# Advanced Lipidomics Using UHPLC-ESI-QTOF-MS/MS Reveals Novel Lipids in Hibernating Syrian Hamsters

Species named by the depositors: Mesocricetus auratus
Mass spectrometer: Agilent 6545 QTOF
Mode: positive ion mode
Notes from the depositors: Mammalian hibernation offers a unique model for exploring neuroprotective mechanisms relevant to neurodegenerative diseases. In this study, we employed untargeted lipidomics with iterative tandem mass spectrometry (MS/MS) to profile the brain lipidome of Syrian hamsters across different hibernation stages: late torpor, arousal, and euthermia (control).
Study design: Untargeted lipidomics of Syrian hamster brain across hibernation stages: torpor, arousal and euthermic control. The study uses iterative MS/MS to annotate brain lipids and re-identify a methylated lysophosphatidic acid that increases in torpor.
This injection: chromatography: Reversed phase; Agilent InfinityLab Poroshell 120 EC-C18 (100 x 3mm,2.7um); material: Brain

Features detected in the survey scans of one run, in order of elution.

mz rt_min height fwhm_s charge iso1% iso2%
413.301 0.97 4.9e2 32 - - -
330.263 0.97 4.8e2 8 - - -
361.234 0.97 4.5e2 10 - - -
195.136 0.97 4.5e2 10 - - -
109.101 0.97 4.0e2 10 - - -
594.303 0.97 3.9e2 15 - - -
337.235 0.99 1.7e3 14 - - -
383.253 0.99 1.6e3 8 - - -
255.170 0.99 1.6e3 6 - - -
367.188 0.99 1.5e3 14 - - -
455.274 0.99 1.3e3 8 1 43 -
313.237 0.99 1.0e3 13 - - -
708.442 0.99 7.9e2 6 - - -
467.311 0.99 7.8e2 14 - - -
346.259 0.99 7.7e2 11 - - -
652.381 0.99 7.3e2 18 - - -
445.327 0.99 7.0e2 35 - - -
419.311 0.99 6.9e2 14 - - -
363.216 0.99 6.8e2 15 - - -
485.322 0.99 6.8e2 11 - - -
505.365 0.99 6.3e2 7 - - -
465.297 0.99 6.3e2 6 - - -
389.299 0.99 6.1e2 28 - - -
373.305 0.99 6.1e2 13 - - -
549.389 0.99 5.9e2 7 - - -
469.329 0.99 5.5e2 18 - - -
381.204 0.99 5.0e2 11 - - -
455.312 0.99 5.0e2 27 - - -
650.365 0.99 4.9e2 12 - - -
379.247 0.99 4.9e2 11 - - -
405.295 0.99 4.8e2 16 - - -
417.262 0.99 4.7e2 15 - - -
668.375 0.99 4.6e2 10 - - -
473.326 0.99 4.3e2 13 - - -
401.303 1.02 1.3e3 11 - - -
431.312 1.02 6.5e2 24 - - -
267.231 1.02 4.7e2 18 - - -
100.076 1.02 4.0e2 21 - - -
471.301 1.02 3.9e2 7 - - -
522.283 1.02 3.7e2 10 - - -
180.903 1.04 6.1e2 25 - - -
536.299 1.04 5.8e2 17 - - -
202.180 1.04 5.3e2 8 - - -
321.241 1.04 4.8e2 10 - - -
325.236 1.04 4.3e2 25 - - -
400.305 1.06 1.7e3 14 - - -
251.200 1.06 1.5e3 8 - - -
397.199 1.06 7.7e2 12 - - -
348.274 1.06 7.3e2 21 - - -
366.300 1.06 7.0e2 13 - - -
291.195 1.06 6.7e2 20 - - -
327.263 1.06 6.0e2 7 - - -
397.305 1.06 5.3e2 41 - - -
507.366 1.09 1.2e3 8 - - -
447.300 1.09 6.7e2 17 - - -
374.275 1.09 6.5e2 10 - - -
399.285 1.09 6.4e2 14 - - -
443.345 1.09 4.1e2 13 - - -
107.086 1.09 4.0e2 16 - - -
368.300 1.11 8.6e2 4 - - -
416.339 1.11 7.1e2 9 - - -
149.023 1.11 5.1e2 23 - - -
103.131 1.11 4.9e2 41 - - -
433.333 1.11 4.7e2 15 - - -
184.170 1.11 4.6e2 25 - - -
198.185 1.11 4.3e2 34 - - -
638.367 1.11 4.0e2 8 - - -
417.296 1.12 1.0e3 18 - - -
324.228 1.12 5.5e2 11 - - -
540.357 1.12 4.1e2 8 - - -
465.362 1.12 3.8e2 14 - - -
294.206 1.15 8.1e2 19 - - -
253.216 1.15 5.4e2 21 - - -
124.112 1.15 3.8e2 20 - - -
355.258 1.15 1.8e3 13 - - -
283.227 1.15 1.4e3 8 - - -
265.216 1.15 1.4e3 8 - - -
339.260 1.15 8.7e2 18 - - -
488.369 1.15 8.4e2 12 - - -
130.087 1.15 7.2e2 64 - - -
330.266 1.15 5.2e2 11 - - -
333.183 1.15 5.0e2 8 - - -
279.094 1.15 4.5e2 23 - - -
504.363 1.15 4.4e2 11 - - -
189.160 1.15 3.8e2 8 - - -
423.335 1.15 3.7e2 20 - - -
382.295 1.16 1.6e3 13 - - -
277.216 1.16 1.5e3 11 - - -
489.368 1.16 1.3e3 5 - - -
385.312 1.16 7.6e2 6 - - -
465.306 1.16 7.0e2 11 - - -
543.364 1.16 4.5e2 9 - - -
305.000 1.16 4.2e2 25 - - -
523.362 1.18 8.6e2 14 - - -
449.312 1.18 6.3e2 17 - - -
475.339 1.18 6.1e2 14 - - -
281.211 1.18 4.9e2 33 - - -
507.375 1.20 1.1e3 13 - - -
442.350 1.20 7.0e2 8 - - -
416.336 1.20 5.1e2 6 - - -
